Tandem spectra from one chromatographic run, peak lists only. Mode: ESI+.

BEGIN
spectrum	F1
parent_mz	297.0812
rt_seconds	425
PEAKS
283.0298, 100;
266.9981, 49;
225.0434, 31;
284.0310, 21;
281.0519, 16;
285.0275, 14;
265.0204, 12;
267.9998, 10;
226.0436, 6;
227.0274, 6;
268.9972, 5;
282.0508, 4;
248.9874, 4;
266.0197, 4;
247.0133, 3;
229.0065, 2;
223.0287, 2;
207.0353, 2;
249.9821, 2;
248.0133, 1;
269.9936, 1;
228.0196, 1
END

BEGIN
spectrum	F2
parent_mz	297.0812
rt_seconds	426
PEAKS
283.0301, 100;
267.0000, 47;
225.0428, 33;
284.0314, 28;
281.0497, 14;
285.0248, 13;
268.0002, 12;
265.0223, 12;
227.0264, 6;
268.9937, 6;
226.0430, 6;
282.0502, 5;
266.0227, 5;
248.9877, 4;
229.0005, 3;
247.0147, 3;
286.0179, 2;
266.9319, 2;
207.0321, 2;
246.9828, 2;
249.9880, 1
END

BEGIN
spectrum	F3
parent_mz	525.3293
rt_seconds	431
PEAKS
184.0742, 100;
341.3014, 18;
104.1097, 12;
185.0777, 11;
224.0308, 6;
125.0024, 5;
342.3080, 4;
148.0059, 4;
258.1075, 2;
155.0157, 2;
299.0636, 2;
95.0929, 2;
98.9882, 2;
163.0080, 2;
184.0117, 2;
217.0288, 2;
506.3632, 2;
225.0474, 2;
383.3469, 2;
186.0820, 2;
342.2560, 2;
523.3536, 1
END

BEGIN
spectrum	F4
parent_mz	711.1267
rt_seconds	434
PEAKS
711.1263, 100;
184.0751, 9;
527.3727, 6;
379.2794, 6;
529.3836, 5;
651.3632, 4;
353.2643, 3;
653.3790, 2;
528.3745, 2;
146.9832, 2;
652.3739, 1;
530.3907, 1;
380.2873, 1;
654.3840, 1;
531.3901, 1;
354.2676, 1;
693.1155, 1;
185.0835, 1
END

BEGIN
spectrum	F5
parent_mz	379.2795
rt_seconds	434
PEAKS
379.2773, 100;
131.0851, 11;
201.1221, 7;
173.1299, 7;
265.2628, 7;
350.2861, 6;
105.0780, 6;
306.3106, 6;
362.3160, 6;
209.0536, 6;
297.0362, 6;
189.1616, 5;
377.2305, 5;
377.2975, 5;
211.0627, 5
END

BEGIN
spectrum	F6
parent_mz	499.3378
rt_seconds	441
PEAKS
184.0734, 100;
499.3369, 79;
464.2888, 20;
497.3632, 16;
215.1733, 13;
126.0302, 13;
104.1117, 11;
354.1645, 10;
300.1254, 8;
109.1031, 7;
297.2631, 7;
339.2645, 6;
229.1579, 6;
358.1876, 6;
208.0658, 6;
97.1081, 6;
170.1439, 6;
199.0027, 6;
321.2474, 6;
471.2511, 6;
424.2805, 6;
185.0835, 5
END

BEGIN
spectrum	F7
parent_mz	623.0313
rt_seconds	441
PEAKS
540.0051, 100;
623.0272, 91;
477.9888, 35;
558.0186, 34;
393.9692, 29;
475.9938, 24;
455.9864, 21;
184.0733, 17;
413.9832, 13;
331.9514, 12;
351.9603, 10;
621.0768, 10;
415.9657, 9;
287.9500, 8;
291.9383, 8;
541.0168, 8;
395.9701, 7;
289.9493, 7;
457.9892, 7;
621.0455, 7;
540.9797, 6;
353.9566, 6
END

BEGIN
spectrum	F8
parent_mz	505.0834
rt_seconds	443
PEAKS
418.9967, 100;
167.0572, 76;
419.9961, 66;
400.9802, 37;
402.9607, 28;
420.9925, 20;
184.0734, 19;
344.9604, 14;
418.9239, 13;
401.9690, 13;
168.0560, 11;
149.0505, 10;
299.0573, 10;
169.0551, 10;
150.0379, 7;
403.9429, 7;
404.9532, 6;
225.0484, 6;
419.9092, 6;
502.3794, 6;
400.9273, 6;
105.0777, 6
END

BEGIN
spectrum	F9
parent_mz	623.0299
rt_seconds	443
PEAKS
540.0052, 100;
623.0329, 81;
558.0159, 37;
477.9915, 32;
393.9703, 24;
475.9892, 22;
455.9893, 22;
541.0121, 16;
413.9739, 15;
184.0705, 13;
331.9569, 13;
415.9704, 12;
351.9569, 10;
329.9578, 8;
621.0798, 7;
457.9825, 6;
289.9369, 6;
476.9915, 6;
287.9402, 6;
353.9512, 5;
311.9499, 5;
333.9496, 5
END

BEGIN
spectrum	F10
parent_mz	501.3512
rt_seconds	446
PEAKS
501.3570, 100;
184.0780, 29;
418.9897, 21;
464.2799, 17;
167.0572, 12;
339.2609, 12;
465.2752, 11;
199.1447, 9;
400.9799, 9;
375.2308, 7;
161.1277, 7;
290.1448, 7;
356.1964, 7;
126.0227, 7;
211.1429, 7;
482.4060, 6;
229.1698, 6;
149.0465, 6;
184.0443, 6;
499.3333, 6;
257.1753, 5;
213.1671, 5
END

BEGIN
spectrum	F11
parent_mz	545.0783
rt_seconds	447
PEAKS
545.0757, 100;
184.0735, 37;
487.2787, 19;
104.1113, 17;
543.3250, 11;
146.9772, 9;
485.2621, 9;
488.2903, 9;
417.0193, 7;
104.9963, 6;
461.2613, 5;
239.0199, 4;
543.0677, 4;
109.0989, 4;
485.0994, 4;
135.1211, 4;
341.3024, 4;
441.2430, 4;
113.0296, 4;
420.9588, 4;
486.2661, 4;
192.0458, 4
END

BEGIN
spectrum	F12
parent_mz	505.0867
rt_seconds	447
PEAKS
418.9947, 100;
167.0560, 50;
419.9930, 33;
400.9839, 24;
420.9886, 20;
402.9677, 19;
401.9902, 14;
502.3574, 13;
168.0596, 10;
421.9880, 7;
149.0463, 7;
404.9612, 5;
169.0545, 5;
184.0738, 4;
503.3541, 4;
225.0463, 4;
403.9668, 4;
344.9779, 4;
147.0679, 3;
299.0599, 3;
345.9734, 2;
150.0464, 2
END

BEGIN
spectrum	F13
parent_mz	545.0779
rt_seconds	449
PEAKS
487.2768, 100;
184.0746, 80;
545.0790, 71;
146.9825, 62;
104.1099, 60;
488.2821, 39;
341.3021, 38;
485.2425, 28;
483.2499, 22;
486.2718, 15;
543.3338, 14;
339.2941, 12;
484.2389, 11;
543.2999, 10;
118.9733, 9;
185.0762, 9;
342.2987, 7;
485.3460, 7;
461.2534, 7;
258.1111, 7;
104.9953, 7;
337.2784, 7
END

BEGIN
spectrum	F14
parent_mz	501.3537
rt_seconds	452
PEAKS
501.3524, 100;
418.9950, 33;
400.9876, 14;
167.0552, 11;
184.0769, 10;
402.9628, 5;
339.2759, 3;
418.9098, 3;
464.2816, 3;
109.1034, 3;
225.0505, 2;
126.0253, 2;
134.1032, 2;
184.0398, 2;
483.3432, 2;
211.1444, 2;
418.8770, 2;
163.1492, 2;
465.2870, 2;
466.2553, 2;
149.0411, 2;
435.2024, 1
END

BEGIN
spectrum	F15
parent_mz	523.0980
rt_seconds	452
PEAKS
184.0746, 100;
418.9956, 70;
225.0435, 58;
359.0318, 31;
223.0642, 29;
344.9778, 27;
299.0621, 25;
167.0573, 24;
419.9960, 21;
285.0094, 18;
420.9933, 18;
400.9862, 17;
199.0216, 15;
226.0468, 13;
227.0337, 11;
345.9768, 11;
402.9751, 9;
360.0258, 8;
300.0678, 8;
168.0601, 7;
217.0324, 7;
286.0125, 7
END

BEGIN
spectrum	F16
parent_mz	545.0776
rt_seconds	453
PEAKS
545.0790, 100;
184.0772, 11;
104.1101, 6;
487.2748, 6;
146.9879, 4;
485.2659, 3;
420.9932, 3;
342.3132, 2;
543.2728, 2;
124.9966, 2;
418.9913, 2;
422.9985, 2;
213.1058, 2;
111.1198, 2;
543.3837, 2;
218.0580, 2;
478.3083, 2;
486.2322, 2;
214.1569, 2;
220.9992, 2;
488.2885, 2;
366.2616, 2
END

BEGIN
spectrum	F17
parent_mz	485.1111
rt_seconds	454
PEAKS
485.1100, 100;
184.0739, 7;
483.3469, 3;
135.1235, 2;
231.1250, 2;
227.0361, 2;
206.0496, 2;
223.0710, 2;
228.2302, 2;
97.1092, 2;
313.2739, 2;
213.1142, 2;
465.2023, 2;
140.1164, 2;
306.0926, 1;
223.0495, 1;
368.3288, 1;
185.0781, 1;
288.1615, 1;
283.2805, 1;
360.2562, 1;
440.2839, 1
END

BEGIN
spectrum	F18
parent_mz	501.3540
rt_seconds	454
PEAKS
501.3542, 100;
418.9926, 43;
167.0581, 15;
184.0703, 12;
400.9815, 10;
402.9674, 9;
149.0417, 5;
464.2876, 5;
215.1777, 4;
465.2770, 4;
299.0614, 4;
499.3085, 4;
229.1609, 4;
208.0649, 3;
126.0196, 3;
187.1514, 3;
147.1210, 3;
227.1430, 3;
460.0236, 3;
185.0557, 2;
175.1512, 2;
225.0365, 2
END

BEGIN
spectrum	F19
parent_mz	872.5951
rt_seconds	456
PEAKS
689.5315, 100;
813.5261, 73;
184.0740, 70;
872.5972, 52;
690.5347, 42;
814.5313, 35;
815.5275, 11;
691.5330, 9;
185.0785, 4;
146.9843, 4;
693.4644, 4;
815.4530, 3;
689.3691, 3;
811.4786, 3;
870.5331, 3;
687.4647, 3;
817.4520, 2;
687.5178, 2;
816.5157, 2;
813.2482, 2;
813.3132, 2;
814.3382, 2
END

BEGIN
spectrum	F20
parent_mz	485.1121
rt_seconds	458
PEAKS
485.1108, 100;
184.0735, 20;
341.3034, 3;
482.3782, 3;
184.0366, 3;
301.0614, 3;
322.2626, 2;
97.0953, 2;
159.0833, 2;
104.1052, 2;
444.2921, 2
END

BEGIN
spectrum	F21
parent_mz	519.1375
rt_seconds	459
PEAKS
299.0606, 100;
167.0570, 50;
300.0615, 27;
344.9751, 27;
301.0587, 14;
281.0508, 13;
239.0958, 13;
149.0467, 13;
225.0417, 12;
283.0309, 10;
359.0278, 9;
345.9746, 7;
168.0582, 7;
415.0352, 6;
346.9712, 4;
223.0646, 4;
226.0430, 3;
282.0493, 3;
326.9636, 3;
416.0357, 3;
169.0544, 3;
240.0976, 3
END

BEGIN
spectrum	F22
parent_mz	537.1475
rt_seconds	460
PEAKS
355.0680, 100;
285.0091, 95;
299.0604, 79;
225.0432, 71;
223.0638, 63;
356.0685, 35;
286.0090, 23;
300.0617, 20;
303.0195, 19;
357.0651, 18;
266.9988, 16;
226.0436, 14;
287.0061, 13;
224.0640, 12;
301.0583, 11;
371.0990, 11;
281.0505, 10;
167.0566, 10;
373.0809, 10;
268.9797, 9;
359.0269, 8;
227.0346, 7
END

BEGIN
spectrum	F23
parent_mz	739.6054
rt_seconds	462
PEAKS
381.2941, 100;
184.0732, 60;
382.2922, 16;
383.3065, 6;
557.4199, 5;
681.4116, 4;
560.1445, 4;
382.2341, 3;
559.1378, 3;
558.3972, 3;
146.9791, 2;
381.1875, 2;
737.4032, 2;
378.2876, 2;
535.4269, 2;
682.3989, 2;
163.1120, 2;
185.0658, 1;
355.0683, 1;
562.1526, 1;
240.1741, 1;
178.1045, 1
END

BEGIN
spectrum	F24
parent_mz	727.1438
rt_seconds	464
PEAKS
184.0742, 100;
167.0563, 21;
239.0965, 19;
418.9964, 12;
299.0608, 12;
534.9651, 7;
419.9978, 6;
344.9670, 6;
355.0790, 5;
225.0343, 5;
535.9750, 4;
552.9692, 4;
355.0561, 4;
478.9626, 4;
149.0470, 4;
400.9846, 4;
460.9456, 4;
416.0234, 4;
149.0127, 3;
264.2629, 3;
168.0461, 3;
489.0589, 3
END

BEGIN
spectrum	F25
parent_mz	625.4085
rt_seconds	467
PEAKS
622.0284, 100;
623.0326, 29;
449.3714, 17;
540.0095, 14;
625.4067, 12;
559.1251, 10;
393.9693, 10;
477.9884, 8;
450.3774, 7;
558.0161, 7;
199.0256, 6;
475.9871, 6;
217.0320, 5;
455.9909, 5;
541.0058, 5;
560.1344, 5;
621.9163, 5;
413.9812, 4;
621.8895, 4;
184.0751, 4;
559.0056, 3;
198.9995, 3
END

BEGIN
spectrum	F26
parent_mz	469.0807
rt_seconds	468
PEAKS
469.0757, 100;
184.0749, 23;
125.0047, 7;
226.0520, 6;
301.0595, 5;
378.3936, 4;
227.0471, 3;
376.2637, 3;
158.9672, 3;
176.1106, 3;
187.0828, 3;
165.0977, 3;
331.2317, 3;
245.0727, 3
END

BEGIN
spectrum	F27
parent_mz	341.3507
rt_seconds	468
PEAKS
341.3491, 100;
186.2211, 55;
130.1611, 22;
187.2291, 10;
131.1650, 7;
187.1924, 6;
158.1895, 5;
168.1139, 5;
299.0118, 4
END

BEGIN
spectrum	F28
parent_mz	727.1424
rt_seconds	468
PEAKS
184.0723, 100;
239.0952, 60;
167.0572, 52;
299.0639, 46;
418.9900, 28;
355.0626, 21;
225.0472, 18;
415.0348, 17;
300.0592, 16;
359.0293, 16;
149.0489, 15;
240.0905, 15;
146.9828, 12;
534.9617, 12;
344.9770, 10;
299.0095, 10;
363.3239, 10;
285.0112, 10;
419.9980, 10;
551.3170, 10;
168.0563, 10;
221.0822, 10
END

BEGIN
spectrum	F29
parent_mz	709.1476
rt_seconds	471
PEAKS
709.1483, 100;
184.0722, 3;
707.1872, 3;
223.0649, 1;
299.0615, 1;
225.0460, 1;
300.0556, 1;
357.0519, 1;
356.0617, 1;
355.0759, 1;
296.9950, 1;
224.0721, 1;
120.9697, 1;
301.0580, 1
END

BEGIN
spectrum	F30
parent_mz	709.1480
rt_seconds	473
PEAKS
709.1469, 100;
365.2643, 12;
707.1917, 9;
184.0749, 7;
707.1337, 5;
366.2664, 4;
120.9672, 3;
363.2487, 2;
223.0558, 1;
355.0654, 1;
225.0444, 1;
707.5183, 1;
365.1940, 1;
300.0628, 1;
363.3510, 1;
364.2605, 1;
251.1202, 1;
707.0531, 1;
296.9957, 1;
361.0219, 1;
366.2130, 1;
299.0565, 1
END

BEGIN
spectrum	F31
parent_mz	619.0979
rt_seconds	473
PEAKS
619.1003, 100;
540.0054, 77;
477.9868, 25;
558.0219, 18;
475.9996, 14;
455.9832, 13;
393.9675, 11;
413.9768, 10;
184.0765, 9;
415.9593, 7;
269.9430, 7;
351.9600, 6;
331.9532, 5;
353.9475, 5;
289.9395, 4;
329.9526, 4;
478.9854, 4;
373.9737, 4;
475.9370, 4;
541.0061, 4;
455.9241, 4;
247.8890, 3
END

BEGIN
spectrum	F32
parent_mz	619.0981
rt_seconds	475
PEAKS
540.0040, 100;
619.0972, 68;
477.9919, 41;
455.9907, 31;
393.9746, 29;
558.0164, 26;
475.9976, 25;
331.9561, 19;
415.9675, 18;
413.9753, 14;
557.9627, 13;
455.9246, 10;
351.9667, 10;
291.9381, 8;
245.9350, 8;
373.9589, 8;
541.0002, 8;
393.9160, 7;
289.9500, 7;
395.9767, 7;
353.9297, 6;
184.0720, 6
END

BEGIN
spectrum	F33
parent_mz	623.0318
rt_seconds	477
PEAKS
540.0049, 100;
623.0328, 92;
558.0194, 43;
477.9816, 35;
393.9726, 28;
413.9787, 26;
455.9861, 19;
475.9858, 19;
541.0077, 13;
621.1035, 12;
449.3696, 11;
415.9698, 10;
620.1055, 10;
289.9506, 10;
184.0757, 9;
395.9619, 9;
539.8975, 9;
457.9803, 8;
331.9398, 8;
217.0283, 8;
351.9573, 7;
477.9129, 7
END

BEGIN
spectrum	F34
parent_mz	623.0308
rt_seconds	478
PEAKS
540.0070, 100;
623.0323, 82;
477.9869, 31;
558.0179, 28;
393.9710, 19;
475.9928, 19;
413.9749, 16;
541.0139, 16;
455.9920, 15;
621.0983, 13;
415.9695, 11;
331.9504, 9;
540.9749, 8;
620.0957, 7;
351.9547, 7;
291.9335, 7;
457.9814, 7;
184.0773, 7;
373.9537, 7;
287.9492, 7;
269.9454, 6;
353.9572, 6
END

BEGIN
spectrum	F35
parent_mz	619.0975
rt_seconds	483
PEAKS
619.0967, 100;
540.0018, 4;
477.9920, 2;
558.0160, 2;
393.9692, 1;
415.9687, 1;
455.9912, 1;
475.9818, 1
END

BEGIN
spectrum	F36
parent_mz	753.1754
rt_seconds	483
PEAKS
753.1752, 100;
184.0725, 74;
619.0855, 6;
751.5703, 6;
611.4687, 5;
620.1256, 5;
750.6917, 5;
187.1483, 4;
329.2321, 4;
119.0696, 4;
750.5184, 4;
164.1135, 4;
313.2824, 3;
226.9468, 3;
146.9933, 3;
614.4838, 3;
186.0797, 3;
205.0648, 3;
750.5770, 3;
185.0849, 3;
211.1957, 3;
140.0656, 3
END

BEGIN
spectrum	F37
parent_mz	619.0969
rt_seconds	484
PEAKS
619.0961, 100;
540.0076, 3;
558.0137, 1;
477.9912, 1;
393.9695, 1;
455.9882, 1;
475.9928, 1;
541.0053, 1;
413.9820, 1;
361.0298, 1;
225.0526, 1
END

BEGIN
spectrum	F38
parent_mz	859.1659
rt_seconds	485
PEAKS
859.1650, 100;
184.0732, 91;
677.4818, 7;
185.0790, 6;
856.5677, 5;
801.4779, 5;
146.9890, 4;
797.4993, 4;
186.0787, 3;
585.4269, 3;
305.2105, 3;
679.4958, 3;
803.5010, 3;
673.5082, 3;
540.4756, 3;
857.5471, 2;
803.4551, 2;
341.3054, 2;
709.4108, 2;
655.4970, 2;
360.0306, 2;
768.4696, 2
END

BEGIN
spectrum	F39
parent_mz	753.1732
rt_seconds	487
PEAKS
184.0742, 100;
753.1724, 63;
619.0808, 7;
146.9807, 7;
620.1118, 6;
185.0785, 6;
184.0319, 6;
664.4695, 5;
619.0251, 5;
577.4395, 4;
620.0782, 4;
619.1262, 4;
313.2522, 4;
294.9484, 4;
383.2914, 4;
317.2246, 3;
612.4738, 3;
693.0808, 3;
95.0905, 3;
749.5453, 3;
263.2466, 3;
358.0728, 3
END

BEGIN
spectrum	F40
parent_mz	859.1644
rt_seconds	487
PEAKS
859.1668, 100;
184.0742, 76;
185.0769, 5;
146.9770, 4;
857.5770, 4;
856.5639, 3;
651.3904, 3;
677.4603, 3;
585.4161, 2;
797.4894, 2;
801.4723, 2;
856.5198, 2;
679.4847, 2;
652.3815, 2;
304.0823, 2;
675.4565, 2;
797.4358, 2;
593.2756, 2;
798.5164, 2;
664.4125, 2;
664.4584, 2;
125.0045, 2
END

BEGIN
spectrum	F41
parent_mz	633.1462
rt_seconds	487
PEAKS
633.1464, 100;
357.0666, 1;
355.0669, 1;
223.0630, 1;
301.0583, 1;
287.0061, 1;
356.0695, 1;
299.0597, 1;
225.0501, 1
END

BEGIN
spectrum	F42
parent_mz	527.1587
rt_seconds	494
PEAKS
527.1585, 100;
184.0713, 8;
360.0198, 2;
361.0264, 2;
362.0320, 2;
184.0413, 2;
149.0467, 1;
225.0482, 1;
363.0186, 1;
525.3546, 1;
250.2282, 1;
258.1172, 1;
185.0741, 1;
167.0527, 1;
341.3120, 1;
168.0564, 1;
300.0579, 1;
125.0021, 1;
227.0474, 1;
301.0589, 1;
178.1587, 1
END

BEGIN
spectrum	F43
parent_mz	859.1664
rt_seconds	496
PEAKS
859.1668, 100;
184.0740, 10;
841.1592, 1;
679.4904, 1;
844.1516, 1;
223.0631, 1;
677.4918, 1;
359.0326, 1;
843.1577, 1;
842.1605, 1;
857.5210, 1;
611.4621, 1;
735.4424, 1;
856.5255, 1;
146.9843, 1;
633.1434, 1;
167.0571, 1
END

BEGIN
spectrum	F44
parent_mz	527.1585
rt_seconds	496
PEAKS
527.1566, 100;
184.0739, 29;
225.0406, 6;
185.0793, 4;
524.3706, 4;
525.2805, 4;
228.0355, 3;
253.2532, 3;
341.3016, 3;
207.0229, 3;
192.2316, 3;
366.2871, 3;
218.0747, 3
END

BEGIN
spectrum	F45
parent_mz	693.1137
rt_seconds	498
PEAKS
693.1141, 100;
184.0738, 60;
185.0790, 7;
360.3255, 3;
633.1360, 2;
186.0819, 1;
226.9478, 1;
635.1448, 1;
223.0607, 1;
634.1449, 1;
691.5071, 1;
415.0366, 1;
125.0010, 1;
301.0612, 1;
285.0086, 1;
355.0722, 1;
633.0601, 1;
301.0394, 1;
690.5096, 1;
623.3237, 1
END

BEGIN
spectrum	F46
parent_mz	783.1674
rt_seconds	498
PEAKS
783.1667, 100;
184.0738, 36;
326.3013, 3;
185.0808, 2;
357.0710, 1;
723.4500, 1;
599.4695, 1;
223.0587, 1;
146.9843, 1;
781.1660, 1;
300.0597, 1;
355.0705, 1;
358.0674, 1;
361.2691, 1;
200.9561, 1;
445.3214, 1;
356.0722, 1
END

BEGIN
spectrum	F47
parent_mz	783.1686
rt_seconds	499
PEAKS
783.1691, 100;
184.0746, 44;
326.3067, 2;
146.9815, 2;
185.0793, 2;
125.0005, 2;
599.4809, 1;
781.1468, 1;
223.0659, 1;
356.0707, 1;
723.4851, 1;
186.0780, 1;
780.5203, 1;
299.0613, 1;
779.5430, 1;
724.4849, 1;
300.0672, 1;
357.0708, 1;
413.2603, 1;
224.0583, 1;
341.2971, 1;
577.5196, 1
END

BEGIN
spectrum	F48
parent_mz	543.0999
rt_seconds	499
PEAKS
543.0985, 100;
540.5327, 4;
184.0758, 4;
200.9554, 4;
256.2685, 3;
283.2637, 3;
284.3021, 2;
541.5397, 2;
311.2958, 2;
223.0632, 2;
284.2791, 1;
311.2689, 1;
283.2189, 1;
312.2914, 1;
301.0560, 1;
104.1106, 1;
284.9984, 1;
540.4222, 1;
302.0629, 1;
300.0621, 1;
226.0515, 1;
145.9787, 1
END

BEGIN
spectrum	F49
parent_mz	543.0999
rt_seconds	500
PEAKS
543.0999, 100;
225.0426, 1;
540.5392, 1;
256.2668, 1;
227.0447, 1;
184.0738, 1;
299.0626, 1;
300.0611, 1;
301.0620, 1;
311.2834, 1;
283.2687, 1;
224.0602, 1;
284.2767, 1;
225.0683, 1;
223.0662, 1;
200.9433, 1
END

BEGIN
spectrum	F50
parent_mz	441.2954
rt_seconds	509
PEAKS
441.2950, 100;
315.1602, 10;
237.0279, 4;
189.0118, 4;
95.0773, 4;
177.0959, 3;
171.0153, 3;
141.0004, 3
END

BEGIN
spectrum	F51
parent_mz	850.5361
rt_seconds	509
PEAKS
667.4693, 100;
184.0746, 89;
146.9828, 77;
668.4726, 53;
850.5348, 45;
791.4621, 38;
792.4698, 23;
645.4744, 12;
664.4901, 12;
665.5143, 11;
667.3181, 11;
669.4724, 10;
787.4993, 8;
663.4952, 8;
487.2165, 7;
646.4957, 7;
793.4328, 6;
847.5750, 6;
847.1254, 6;
789.5026, 6;
788.4969, 6;
792.3812, 6
END

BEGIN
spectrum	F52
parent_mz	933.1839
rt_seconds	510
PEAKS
933.1829, 100;
184.0732, 31;
800.5294, 22;
617.4467, 20;
146.9815, 16;
801.5375, 14;
741.4364, 11;
796.5735, 9;
618.4680, 8;
441.2918, 8;
739.4866, 6;
611.3873, 6;
929.4871, 6;
838.5560, 6;
164.9877, 6;
750.5264, 5;
324.9986, 5;
735.4673, 5;
742.4255, 5;
615.4686, 5;
810.6104, 5;
596.4725, 5
END

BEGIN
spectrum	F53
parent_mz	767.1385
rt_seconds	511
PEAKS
767.1395, 100;
184.0753, 63;
185.0694, 4;
633.1622, 3;
586.4535, 3;
587.4697, 2;
125.0043, 2;
622.4913, 2;
146.9843, 2;
441.3004, 2;
226.9517, 2;
634.1471, 2;
186.0827, 2;
184.0224, 2;
175.1490, 2;
216.9290, 2;
621.4977, 2;
358.0617, 1;
585.4550, 1;
709.4425, 1;
351.2848, 1;
623.4886, 1
END

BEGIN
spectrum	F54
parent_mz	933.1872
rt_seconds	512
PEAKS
933.1862, 100;
800.5265, 2;
184.0745, 1;
359.0290, 1;
417.0390, 1;
146.9849, 1
END

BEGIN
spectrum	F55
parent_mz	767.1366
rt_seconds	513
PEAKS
767.1352, 100;
184.0750, 77;
185.0777, 6;
146.9807, 5;
707.1699, 4;
708.1544, 4;
124.9964, 3;
709.1779, 3;
625.5229, 2;
213.1635, 2;
131.0823, 2;
710.2002, 2;
585.4503, 2;
357.0596, 2;
587.4445, 2;
622.4839, 2;
490.0367, 2;
765.1200, 2;
355.0657, 2;
337.2763, 2;
300.0616, 2;
418.9923, 2
END

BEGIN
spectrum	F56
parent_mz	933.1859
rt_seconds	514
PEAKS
933.1848, 100;
184.0685, 3;
752.1370, 3;
751.1329, 2;
381.0378, 2;
541.1124, 2;
753.1215, 2;
285.0303, 1;
800.5092, 1;
467.1009, 1;
420.9987, 1;
469.1032, 1;
709.1512, 1;
737.4702, 1;
796.5369, 1;
613.4875, 1;
494.9987, 1;
468.1065, 1;
355.0702, 1;
299.0667, 1;
741.4445, 1;
800.4658, 1
END

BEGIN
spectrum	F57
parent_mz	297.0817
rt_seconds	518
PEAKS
283.0265, 100;
225.0420, 44;
266.9993, 41;
284.0368, 31;
285.0312, 20;
281.0536, 16;
265.0195, 14;
268.9936, 13;
284.9980, 12;
267.9994, 12;
227.0216, 11;
264.9811, 8;
207.0342, 8;
226.0450, 5;
228.0366, 5;
247.0029, 5;
282.9578, 5;
132.0897, 4;
136.1121, 4
END

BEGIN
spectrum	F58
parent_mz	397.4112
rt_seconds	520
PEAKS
186.2216, 100;
397.4120, 99;
187.2255, 7;
214.2506, 4;
229.2293, 4;
158.1879, 4;
186.1748, 4;
184.0739, 3;
158.1747, 3;
264.2670, 3;
311.2764, 3;
105.0730, 2;
184.0388, 2;
177.0096, 2
END

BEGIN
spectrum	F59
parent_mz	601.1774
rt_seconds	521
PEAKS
601.1768, 100;
301.0525, 3;
299.0608, 3;
300.0623, 2;
167.0558, 1;
302.0576, 1;
165.0940, 1;
114.0568, 1;
156.1002, 1;
225.0435, 1;
287.0058, 1;
357.0662, 1
END

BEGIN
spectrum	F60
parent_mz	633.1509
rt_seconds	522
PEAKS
633.1481, 100;
226.9431, 4;
299.0675, 3;
356.0659, 3;
285.0141, 3;
614.6302, 3;
375.0713, 2;
357.0833, 2;
285.9633, 2;
304.0131, 2
END

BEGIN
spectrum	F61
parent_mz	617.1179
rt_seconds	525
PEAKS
617.1172, 100;
301.0568, 1;
299.0614, 1;
357.0681, 1;
225.0459, 1;
223.0625, 1
END

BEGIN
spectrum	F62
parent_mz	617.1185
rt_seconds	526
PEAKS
617.1185, 100;
301.0588, 1;
299.0611, 1;
225.0465, 1;
223.0642, 1;
357.0670, 1;
227.0429, 1;
300.0642, 1;
355.0645, 1
END

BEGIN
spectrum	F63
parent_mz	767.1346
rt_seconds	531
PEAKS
767.1357, 100;
184.0740, 14;
623.5018, 3;
624.5035, 1;
185.0784, 1;
337.2730, 1;
339.2879, 1
END

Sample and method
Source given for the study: animalia
Instrument: maXis
Preparation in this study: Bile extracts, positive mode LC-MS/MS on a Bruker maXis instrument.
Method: positive mode LC-MS/MS, maXis
Material: bile
Title: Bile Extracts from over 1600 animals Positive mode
